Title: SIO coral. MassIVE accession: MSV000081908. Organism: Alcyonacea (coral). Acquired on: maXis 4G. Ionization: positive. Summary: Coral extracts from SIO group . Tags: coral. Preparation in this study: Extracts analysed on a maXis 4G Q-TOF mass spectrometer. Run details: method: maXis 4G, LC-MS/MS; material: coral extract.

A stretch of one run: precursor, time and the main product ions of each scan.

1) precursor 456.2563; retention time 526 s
{"mass_to_charge": [136.0262, 138.0219, 304.2556, 374.2576, 383.3307, 456.2548], "RelativeIntensity": [5, 5, 4, 6, 5, 100]}

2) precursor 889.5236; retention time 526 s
{"mass_to_charge": [304.2578, 374.2554, 375.2558, 376.2392, 396.2314, 456.2568, 457.2607, 458.2577, 459.2628], "RelativeIntensity": [3, 5, 3, 4, 4, 100, 44, 23, 5]}

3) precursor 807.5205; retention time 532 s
{"mass_to_charge": [184.0711, 311.2563, 315.1028, 371.1740, 373.1127, 495.2918, 497.2321, 497.3030, 498.2939, 551.2812, 567.3024, 623.3815, 637.3981, 759.4642, 760.4514, 803.4296, 805.5074, 807.5209], "RelativeIntensity": [24, 10, 8, 7, 8, 14, 7, 20, 8, 8, 12, 7, 9, 7, 11, 9, 29, 100]}

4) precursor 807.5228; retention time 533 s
{"mass_to_charge": [313.2775, 341.3415, 355.1206, 357.1536, 495.2893, 496.3028, 497.3035, 498.3152, 551.2737, 552.2750, 592.3063, 679.4042, 719.4332, 720.4343, 759.4645, 804.4922, 805.5072, 807.5207], "RelativeIntensity": [8, 8, 8, 8, 11, 11, 20, 11, 13, 8, 8, 13, 8, 8, 11, 8, 34, 100]}

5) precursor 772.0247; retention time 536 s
{"mass_to_charge": [102.0663, 117.0929, 133.0857, 147.0793, 169.1961, 175.0966, 176.0975, 177.1102, 178.1135, 184.0696, 188.1050, 220.1240, 283.1743, 377.2153, 421.2527, 523.2832, 769.5451, 772.0278], "RelativeIntensity": [23, 29, 88, 23, 34, 40, 23, 100, 32, 30, 23, 34, 32, 34, 23, 24, 41, 49]}

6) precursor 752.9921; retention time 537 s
{"mass_to_charge": [133.0861, 144.0748, 177.1126, 184.0738, 221.1421, 283.1764, 313.2723, 375.1974, 391.2781, 392.2881, 472.3250, 612.4931, 655.3563, 750.0165, 750.4476, 750.5237, 751.0137, 752.9923], "RelativeIntensity": [19, 12, 25, 12, 10, 12, 9, 11, 13, 11, 11, 11, 10, 23, 11, 18, 14, 100]}

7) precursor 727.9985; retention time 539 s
{"mass_to_charge": [102.0613, 133.0859, 142.0916, 144.0376, 177.1104, 178.1180, 184.0753, 221.1401, 309.1900, 327.2017, 333.2108, 376.1966, 385.3704, 441.3106, 443.2862, 725.5201, 726.0245, 727.9948], "RelativeIntensity": [14, 73, 13, 15, 16, 33, 17, 28, 14, 15, 12, 13, 18, 20, 17, 42, 30, 100]}

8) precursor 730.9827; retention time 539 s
{"mass_to_charge": [133.0844, 166.0895, 177.1095, 184.0716, 196.1192, 221.1397, 289.1710, 358.2804, 377.2129, 378.2133, 419.2278, 441.2634, 529.3742, 727.9965, 728.4267, 728.4959, 729.0126, 730.9781], "RelativeIntensity": [11, 8, 6, 12, 5, 6, 8, 5, 11, 5, 5, 5, 5, 18, 7, 31, 10, 100]}

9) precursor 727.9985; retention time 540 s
{"mass_to_charge": [133.0852, 166.0881, 175.0923, 177.1114, 183.2064, 184.0718, 195.1221, 199.0929, 283.1756, 297.3109, 377.2095, 378.2235, 384.2465, 515.3578, 701.4158, 725.5176, 726.0213, 727.9943], "RelativeIntensity": [100, 25, 19, 77, 14, 17, 18, 17, 15, 14, 29, 14, 14, 14, 13, 28, 25, 93]}

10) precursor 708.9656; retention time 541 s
{"mass_to_charge": [133.0854, 166.0892, 177.1112, 188.1040, 199.0950, 289.1573, 313.2660, 333.1877, 336.2506, 354.2885, 377.1994, 419.2274, 421.2437, 435.2251, 705.9839, 706.4869, 706.9887, 708.9658], "RelativeIntensity": [28, 8, 17, 6, 7, 8, 9, 10, 7, 7, 7, 7, 11, 6, 36, 21, 15, 100]}

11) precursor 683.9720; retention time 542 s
{"mass_to_charge": [117.0902, 131.0715, 133.0858, 177.1130, 208.1366, 221.1359, 245.1402, 269.1743, 333.1899, 377.2178, 378.2263, 456.3156, 507.4036, 613.3302, 675.9659, 681.4947, 681.9950, 683.9761], "RelativeIntensity": [11, 10, 53, 49, 12, 12, 10, 11, 17, 18, 11, 12, 11, 13, 15, 19, 23, 100]}

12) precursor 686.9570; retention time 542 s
{"mass_to_charge": [133.0865, 177.1131, 265.1655, 283.1733, 353.1911, 358.2562, 377.2122, 408.2184, 421.2458, 464.2624, 507.2791, 525.2897, 676.4724, 683.9703, 684.4772, 684.9805, 685.4114, 686.9499], "RelativeIntensity": [32, 26, 13, 13, 10, 11, 27, 10, 13, 14, 11, 10, 14, 32, 35, 11, 11, 100]}

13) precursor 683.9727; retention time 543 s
{"mass_to_charge": [113.0569, 133.0860, 144.0783, 146.0931, 177.1138, 221.1337, 283.1755, 289.1549, 333.1870, 377.2118, 499.3569, 507.4015, 673.4907, 675.4716, 675.9553, 681.4911, 681.9919, 683.9720], "RelativeIntensity": [14, 75, 23, 14, 46, 18, 25, 23, 28, 19, 14, 16, 15, 24, 17, 43, 60, 100]}

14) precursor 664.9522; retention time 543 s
{"mass_to_charge": [111.1182, 133.0851, 177.1128, 177.1412, 188.0956, 199.1257, 283.1746, 313.2735, 333.1824, 341.3459, 377.2126, 455.3331, 653.4278, 661.9591, 662.4608, 662.9620, 663.3232, 663.3693], "RelativeIntensity": [26, 39, 41, 28, 30, 29, 45, 38, 33, 34, 27, 28, 47, 61, 92, 100, 31, 28]}

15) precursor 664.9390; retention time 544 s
{"mass_to_charge": [133.0867, 161.1187, 166.0891, 177.1108, 221.1370, 313.2716, 377.2127, 378.2170, 419.2191, 421.2299, 473.3124, 507.3640, 507.4007, 657.3765, 661.9594, 662.4572, 662.9583, 664.9390], "RelativeIntensity": [9, 6, 6, 17, 8, 8, 7, 6, 6, 7, 6, 6, 8, 6, 37, 33, 30, 100]}

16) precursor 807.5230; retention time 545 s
{"mass_to_charge": [110.1042, 142.1723, 184.0726, 240.2415, 243.0849, 313.2751, 314.2731, 419.3036, 461.2591, 465.3254, 497.3105, 507.4160, 508.4037, 551.2880, 552.2899, 664.9348, 805.5054, 807.5243], "RelativeIntensity": [6, 5, 14, 6, 5, 12, 6, 5, 5, 5, 8, 5, 4, 18, 6, 5, 13, 100]}

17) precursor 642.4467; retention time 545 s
{"mass_to_charge": [133.0858, 134.0890, 155.1001, 177.1109, 221.1353, 297.3187, 333.1911, 341.3399, 353.2245, 365.0441, 421.2427, 515.3496, 631.4299, 631.9421, 639.3484, 639.9437, 640.3408, 640.4434], "RelativeIntensity": [28, 19, 20, 78, 24, 25, 24, 18, 20, 17, 23, 21, 19, 18, 40, 100, 23, 47]}

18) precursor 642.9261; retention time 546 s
{"mass_to_charge": [133.0879, 144.0806, 177.1098, 221.1352, 265.1619, 283.1811, 333.1895, 341.3087, 378.2171, 385.3665, 485.3384, 609.4064, 631.4232, 632.4222, 639.9481, 640.4480, 640.9517, 642.9227], "RelativeIntensity": [10, 7, 18, 7, 9, 7, 11, 7, 7, 8, 8, 8, 7, 9, 33, 30, 32, 100]}

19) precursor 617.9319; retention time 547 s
{"mass_to_charge": [133.0853, 177.1124, 221.1345, 283.1763, 309.1879, 333.1885, 341.3376, 421.2457, 441.3277, 469.3485, 483.2752, 569.3073, 606.9410, 607.4431, 609.9310, 613.3500, 615.4434, 617.9302], "RelativeIntensity": [38, 29, 20, 10, 12, 10, 12, 13, 9, 9, 8, 11, 9, 17, 13, 8, 9, 100]}

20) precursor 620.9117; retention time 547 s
{"mass_to_charge": [133.0844, 144.0781, 177.1096, 239.1487, 241.1373, 283.1712, 333.1822, 341.3394, 349.2381, 377.2106, 385.3650, 421.2412, 442.3134, 609.9062, 617.9348, 618.4297, 618.9360, 620.9093], "RelativeIntensity": [13, 7, 11, 6, 5, 12, 5, 7, 6, 8, 6, 9, 5, 10, 44, 29, 10, 100]}

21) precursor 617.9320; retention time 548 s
{"mass_to_charge": [102.0672, 133.0866, 166.0873, 177.1115, 239.1528, 265.1701, 283.1766, 317.7066, 333.1903, 377.2189, 421.2438, 499.3585, 606.9399, 607.9449, 613.3439, 615.4521, 615.9564, 617.9304], "RelativeIntensity": [20, 98, 27, 54, 18, 17, 22, 17, 33, 23, 22, 17, 17, 27, 31, 26, 41, 100]}

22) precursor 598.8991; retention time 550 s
{"mass_to_charge": [45.0504, 105.0707, 133.0873, 175.0956, 177.1128, 221.1374, 283.1741, 297.3187, 320.1644, 377.1626, 377.2154, 421.2586, 461.2718, 462.9971, 587.4086, 595.9174, 596.9297, 598.8994], "RelativeIntensity": [11, 13, 53, 10, 28, 9, 11, 10, 10, 15, 29, 13, 18, 10, 13, 56, 23, 100]}

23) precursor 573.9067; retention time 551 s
{"mass_to_charge": [133.0859, 177.1116, 188.1039, 221.1379, 283.1740, 333.1848, 353.2245, 377.2122, 421.2344, 464.2492, 507.2837, 562.9179, 563.4018, 565.3918, 565.8943, 569.3115, 571.9237, 573.9017], "RelativeIntensity": [80, 93, 32, 35, 29, 35, 26, 25, 29, 28, 23, 24, 29, 44, 31, 38, 26, 100]}

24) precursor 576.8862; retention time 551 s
{"mass_to_charge": [133.0849, 177.1090, 188.1039, 221.1380, 232.1071, 254.1431, 305.1560, 321.1772, 333.1840, 377.2148, 421.2430, 435.2156, 537.2536, 552.1213, 573.9013, 574.4111, 574.9101, 576.8866], "RelativeIntensity": [17, 15, 11, 8, 7, 9, 7, 7, 14, 7, 7, 8, 7, 8, 15, 17, 11, 100]}

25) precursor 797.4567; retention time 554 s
{"mass_to_charge": [149.1075, 184.0725, 286.2447, 289.1306, 315.1898, 349.2345, 405.3059, 459.1792, 469.2760, 477.3086, 499.3336, 533.2675, 534.2718, 560.4401, 761.4790, 762.4796, 763.4928, 797.4557], "RelativeIntensity": [10, 9, 22, 15, 14, 15, 9, 9, 20, 10, 9, 13, 10, 9, 100, 51, 30, 71]}

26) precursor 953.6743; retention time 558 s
{"mass_to_charge": [133.0825, 224.1096, 316.2316, 949.7178, 950.7034, 953.6735], "RelativeIntensity": [5, 7, 8, 12, 5, 100]}

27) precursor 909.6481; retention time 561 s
{"mass_to_charge": [133.0877, 195.1231, 224.0650, 252.8764, 904.6913, 905.6363, 905.6985, 906.6966, 909.6465], "RelativeIntensity": [4, 3, 5, 5, 4, 3, 12, 11, 100]}

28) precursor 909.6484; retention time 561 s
{"mass_to_charge": [169.1958, 828.5607, 904.7025, 905.6891, 906.7017, 907.5599, 907.6959, 909.6476], "RelativeIntensity": [8, 6, 5, 13, 8, 7, 14, 100]}

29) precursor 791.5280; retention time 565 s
{"mass_to_charge": [97.0624, 135.1185, 148.1270, 187.1494, 189.1517, 261.2067, 307.2231, 451.3756, 491.2615, 497.3061, 498.3021, 535.2852, 571.5027, 590.4949, 625.3697, 721.4829, 789.5402, 791.5293], "RelativeIntensity": [8, 9, 9, 10, 10, 8, 15, 19, 17, 48, 12, 14, 9, 9, 10, 10, 10, 100]}

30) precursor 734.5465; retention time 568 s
{"mass_to_charge": [158.0781, 163.0708, 171.1132, 184.0706, 414.2737, 731.4949, 731.5377, 732.4477, 734.5465], "RelativeIntensity": [8, 5, 8, 5, 6, 5, 8, 9, 100]}

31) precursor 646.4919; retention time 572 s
{"mass_to_charge": [161.0915, 214.1257, 256.2259, 270.1815, 284.2535, 288.1976, 289.2033, 316.2293, 317.2285, 326.2740, 330.2054, 573.2911, 587.4203, 588.4354, 629.4351, 643.4515, 644.4512, 646.4922], "RelativeIntensity": [11, 12, 31, 14, 37, 30, 12, 33, 11, 16, 13, 17, 30, 13, 12, 15, 20, 100]}

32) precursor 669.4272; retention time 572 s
{"mass_to_charge": [134.0541, 284.2581, 313.2719, 386.1846, 607.2832, 609.4068, 610.4066, 611.3982, 666.9592, 667.3030, 667.4358, 669.4294], "RelativeIntensity": [8, 6, 8, 5, 11, 34, 15, 13, 5, 15, 8, 100]}

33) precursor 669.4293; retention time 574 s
{"mass_to_charge": [154.1268, 195.7983, 250.1370, 256.2225, 278.2046, 284.2563, 289.2078, 306.2403, 316.2298, 371.1901, 507.3993, 609.2679, 609.4077, 610.4084, 611.4086, 612.4109, 667.3176, 669.4284], "RelativeIntensity": [2, 2, 2, 4, 3, 3, 2, 4, 2, 2, 2, 2, 75, 19, 9, 3, 3, 100]}

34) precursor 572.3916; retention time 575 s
{"mass_to_charge": [147.1130, 202.1210, 203.1220, 204.1308, 220.1311, 248.1274, 266.1371, 288.1213, 289.1293, 317.1819, 348.1414, 400.2445, 401.2486, 407.7113, 460.2688, 461.2736, 512.3790, 572.3892], "RelativeIntensity": [10, 8, 8, 7, 7, 15, 13, 12, 8, 9, 14, 9, 7, 7, 12, 8, 8, 100]}

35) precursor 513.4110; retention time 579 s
{"mass_to_charge": [256.2682, 513.4106], "RelativeIntensity": [4, 100]}

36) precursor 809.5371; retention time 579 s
{"mass_to_charge": [184.0721, 301.0901, 313.2753, 373.1122, 497.3081, 498.3080, 534.1466, 569.2833, 569.3309, 592.5089, 611.3669, 625.3918, 693.4622, 712.4426, 721.4510, 722.4513, 793.5202, 809.5348], "RelativeIntensity": [27, 13, 16, 10, 36, 11, 9, 9, 10, 10, 10, 13, 11, 9, 33, 19, 11, 100]}

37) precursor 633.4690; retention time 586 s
{"mass_to_charge": [106.0339, 108.0473, 138.0033, 284.2574, 285.2605, 298.2205, 316.2295, 317.2325, 318.2289, 423.2695, 533.2546, 575.3008, 576.3049, 593.2755, 594.2750, 615.4584, 616.4601, 633.4683], "RelativeIntensity": [2, 4, 2, 59, 13, 3, 100, 22, 5, 4, 6, 4, 3, 9, 4, 12, 6, 68]}

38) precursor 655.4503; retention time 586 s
{"mass_to_charge": [152.0656, 215.1266, 222.1493, 284.2612, 306.2392, 372.1976, 373.2238, 375.2502, 539.2435, 540.2408, 593.3142, 651.5142, 652.1173, 652.3058, 653.3237, 653.4778, 655.4497], "RelativeIntensity": [4, 3, 3, 3, 8, 11, 3, 4, 4, 4, 4, 3, 3, 4, 3, 4, 100]}

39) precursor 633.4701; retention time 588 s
{"mass_to_charge": [108.0477, 228.2307, 284.2585, 285.2603, 298.2190, 316.2300, 317.2329, 318.2279, 423.2696, 533.2562, 534.2601, 575.3000, 593.2759, 594.2768, 615.4590, 616.4611, 617.4635, 633.4694], "RelativeIntensity": [7, 2, 56, 12, 2, 100, 18, 7, 4, 8, 2, 6, 10, 5, 10, 3, 2, 67]}

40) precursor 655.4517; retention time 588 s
{"mass_to_charge": [152.0694, 166.0824, 203.1788, 276.2184, 284.2573, 306.2391, 318.2929, 371.1936, 372.2029, 373.1995, 375.2512, 539.2115, 539.2421, 540.2480, 540.3508, 653.3160, 653.4699, 655.4511], "RelativeIntensity": [3, 2, 4, 3, 2, 3, 2, 3, 5, 3, 3, 2, 4, 3, 2, 4, 3, 100]}

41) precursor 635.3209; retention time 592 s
{"mass_to_charge": [284.2563, 285.2603, 316.2288, 317.2310, 318.2264, 461.2287, 462.2322, 520.2384, 533.2529, 534.2551, 575.3015, 576.3065, 593.2742, 594.2739, 615.4619, 616.4659, 633.4673, 635.3203], "RelativeIntensity": [40, 11, 45, 19, 7, 7, 7, 7, 42, 20, 34, 7, 58, 29, 8, 11, 36, 100]}

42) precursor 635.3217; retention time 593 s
{"mass_to_charge": [106.0334, 121.1067, 228.2326, 284.2550, 285.2625, 316.2299, 317.2333, 533.2554, 534.2543, 535.2570, 575.2964, 576.3024, 593.2734, 594.2757, 615.4594, 616.4622, 633.4672, 635.3214], "RelativeIntensity": [11, 9, 9, 50, 17, 78, 21, 78, 28, 8, 35, 15, 64, 30, 8, 10, 52, 100]}

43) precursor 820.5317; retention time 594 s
{"mass_to_charge": [159.1194, 239.1778, 256.9684, 275.2027, 287.1394, 313.2732, 314.2758, 349.2350, 385.2114, 387.2001, 507.4026, 525.3658, 587.4673, 588.4689, 605.4728, 623.4420, 624.4435, 789.5114], "RelativeIntensity": [12, 13, 10, 33, 24, 100, 39, 24, 16, 11, 11, 17, 58, 23, 39, 25, 12, 54]}

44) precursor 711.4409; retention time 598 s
{"mass_to_charge": [119.0793, 238.2215, 248.1904, 272.2075, 298.2308, 302.1671, 308.0971, 320.2147, 326.2672, 348.2564, 386.1766, 591.3986, 592.2800, 592.4015, 593.4000, 651.4188, 652.4183, 711.4410], "RelativeIntensity": [7, 5, 5, 5, 8, 7, 7, 10, 10, 9, 11, 51, 5, 28, 15, 37, 16, 100]}

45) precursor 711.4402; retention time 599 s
{"mass_to_charge": [266.2495, 272.2070, 298.2340, 300.2321, 302.1635, 320.2187, 326.2689, 330.2009, 569.4178, 591.3973, 592.3431, 592.4011, 593.3996, 651.4203, 652.4230, 653.4191, 654.4090, 711.4396], "RelativeIntensity": [2, 2, 4, 2, 3, 3, 3, 3, 2, 55, 3, 22, 11, 26, 14, 8, 3, 100]}

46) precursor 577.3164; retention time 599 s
{"mass_to_charge": [433.1975, 434.2439, 435.2499, 436.2572, 447.2195, 448.2196, 461.2258, 462.2375, 507.2736, 508.2741, 517.2609, 534.2583, 535.1835, 535.2703, 536.2737, 537.2785, 549.3187, 577.3161], "RelativeIntensity": [3, 3, 10, 5, 8, 3, 7, 3, 20, 5, 3, 4, 3, 55, 26, 9, 2, 100]}

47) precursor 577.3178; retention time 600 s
{"mass_to_charge": [433.1976, 435.2523, 436.2574, 447.2169, 448.2195, 461.2321, 462.2375, 506.2316, 507.2747, 508.2784, 534.2606, 535.2700, 536.2733, 537.2756, 577.3171], "RelativeIntensity": [2, 5, 2, 5, 2, 3, 1, 2, 9, 4, 2, 70, 23, 5, 100]}

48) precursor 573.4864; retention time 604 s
{"mass_to_charge": [149.1392, 419.2129, 433.2190, 434.2511, 435.2521, 447.2190, 461.2202, 506.2360, 507.2117, 507.2728, 517.2606, 520.2512, 533.2503, 534.2694, 535.2684, 536.2695, 548.2860, 549.3226], "RelativeIntensity": [4, 4, 4, 5, 15, 10, 7, 4, 4, 34, 5, 4, 6, 8, 100, 11, 4, 4]}

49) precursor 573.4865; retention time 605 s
{"mass_to_charge": [145.0941, 433.1981, 434.2371, 447.2100, 461.2343, 462.2367, 505.2536, 506.2467, 507.2738, 517.2648, 534.2353, 534.2676, 535.2679, 536.2640, 573.4901], "RelativeIntensity": [6, 10, 5, 11, 10, 8, 5, 12, 13, 6, 7, 5, 100, 12, 9]}

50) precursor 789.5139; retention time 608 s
{"mass_to_charge": [109.0979, 134.0935, 149.0930, 184.0784, 264.1530, 287.2008, 301.1700, 313.2765, 317.2054, 334.2193, 336.2734, 477.2369, 533.2750, 606.4825, 614.4781, 786.5214, 787.5110, 789.5090], "RelativeIntensity": [5, 9, 8, 5, 8, 7, 7, 11, 7, 7, 6, 17, 22, 6, 6, 7, 10, 100]}

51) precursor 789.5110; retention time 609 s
{"mass_to_charge": [123.1159, 134.1005, 135.1089, 184.0685, 195.0006, 317.2104, 336.2663, 346.1517, 477.2339, 533.2703, 534.2833, 593.2715, 616.3675, 670.5078, 786.5136, 787.5143, 787.5535, 789.5117], "RelativeIntensity": [8, 5, 4, 4, 5, 5, 5, 5, 5, 13, 6, 5, 5, 5, 7, 6, 7, 100]}

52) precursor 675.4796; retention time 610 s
{"mass_to_charge": [108.0481, 228.2303, 284.2576, 285.2610, 298.2189, 299.2224, 316.2299, 317.2332, 318.2289, 326.2671, 327.2716, 358.2397, 359.2434, 615.4603, 616.4595, 657.4652, 658.4703, 675.4786], "RelativeIntensity": [2, 2, 100, 20, 15, 4, 46, 10, 3, 18, 4, 22, 5, 21, 9, 8, 2, 58]}

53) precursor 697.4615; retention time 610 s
{"mass_to_charge": [152.0662, 278.2074, 284.2573, 285.2606, 306.2399, 307.2417, 371.1951, 414.2167, 637.4393, 638.4424, 639.4399, 640.4391, 697.4609], "RelativeIntensity": [1, 1, 7, 2, 4, 1, 1, 2, 49, 17, 8, 4, 100]}

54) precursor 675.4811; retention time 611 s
{"mass_to_charge": [284.2582, 285.2611, 298.2193, 299.2219, 316.2303, 317.2330, 326.2684, 327.2721, 358.2408, 359.2441, 615.4581, 616.4606, 617.4592, 657.4662, 658.4720, 675.4799], "RelativeIntensity": [100, 14, 10, 2, 41, 8, 14, 2, 16, 3, 22, 6, 2, 6, 2, 70]}

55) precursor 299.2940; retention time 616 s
{"mass_to_charge": [103.0795, 107.0868, 135.1143, 167.1454, 191.1862, 219.1956, 237.2240, 257.2451, 257.3056, 258.2509, 259.2561, 275.2563, 276.2563], "RelativeIntensity": [6, 10, 5, 8, 7, 6, 5, 100, 6, 23, 9, 48, 9]}

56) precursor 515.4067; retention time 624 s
{"mass_to_charge": [168.9190, 181.0470, 193.1200, 194.1249, 195.1305, 212.7732, 237.1091, 238.1144, 239.1181, 311.0195, 471.4143, 515.4048], "RelativeIntensity": [6, 4, 87, 9, 4, 6, 72, 18, 4, 6, 6, 100]}

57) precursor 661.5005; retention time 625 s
{"mass_to_charge": [106.0319, 108.0499, 284.2581, 285.2583, 312.2881, 313.2939, 314.3084, 316.2298, 317.2314, 318.2273, 344.2612, 345.2639, 346.2620, 423.2674, 643.4905, 644.4916, 645.4819, 661.5002], "RelativeIntensity": [4, 9, 46, 15, 42, 7, 4, 95, 21, 4, 57, 19, 6, 5, 18, 10, 5, 100]}

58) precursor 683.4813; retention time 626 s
{"mass_to_charge": [152.0703, 153.0730, 161.1221, 276.2164, 284.2566, 307.2434, 312.2992, 334.2394, 334.2781, 371.1993, 372.1997, 400.2313, 402.2320, 683.4821], "RelativeIntensity": [4, 3, 2, 2, 2, 3, 2, 2, 3, 3, 4, 4, 2, 100]}

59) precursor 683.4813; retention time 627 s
{"mass_to_charge": [152.0727, 306.2393, 372.1972, 373.1893, 400.2329, 551.2181, 680.4782, 683.4796], "RelativeIntensity": [3, 2, 8, 3, 4, 2, 2, 100]}

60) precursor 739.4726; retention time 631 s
{"mass_to_charge": [266.2472, 276.2288, 300.2354, 326.2679, 327.2714, 330.1916, 348.2482, 358.2412, 414.2084, 597.4451, 619.4296, 620.4331, 621.4296, 622.4319, 679.4513, 680.4543, 681.4529, 739.4725], "RelativeIntensity": [1, 1, 1, 3, 1, 1, 2, 1, 2, 2, 42, 20, 7, 2, 24, 9, 4, 100]}
